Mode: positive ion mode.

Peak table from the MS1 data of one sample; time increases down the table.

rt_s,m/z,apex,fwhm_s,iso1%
333,463.207,2.7e1,5,-
333,127.041,1.7e1,4,-
333,761.225,4.8e1,5,-
333,317.255,4.1e1,3,-
333,683.191,2.6e1,3,-
333,803.207,2.1e1,5,-
334,182.985,2.9e1,6,-
334,666.215,4.1e1,4,-
334,271.196,3.2e1,4,-
334,102.095,3.0e1,31,-
334,201.011,2.2e1,4,-
334,613.321,2.1e1,4,-
335,130.971,3.6e1,5,-
335,625.208,1.9e1,3,-
336,497.209,3.3e1,3,-
336,339.068,1.1e1,6,-
337,186.962,2.6e1,8,-
337,142.972,1.2e1,5,-
337,401.158,2.8e1,3,-
338,149.026,9.3e0,3,-
338,519.258,3.3e1,4,-
338,110.020,1.7e1,8,-
338,611.168,1.0e1,4,-
339,563.294,3.8e1,4,-
339,128.953,3.6e1,5,-
339,111.986,1.8e1,4,-
340,738.308,8.2e0,5,-
342,423.167,1.6e1,4,-
342,139.991,1.3e1,4,-
342,495.125,9.1e0,6,-
342,515.253,4.4e1,4,30
342,741.210,4.2e1,4,-
342,877.225,1.1e1,3,-
342,111.520,8.1e0,6,-
343,128.955,4.6e1,9,-
344,285.174,1.6e1,4,-
344,672.195,1.3e1,6,-
345,115.966,2.0e1,4,-
345,130.971,4.1e1,5,-
345,253.149,1.4e1,2,-
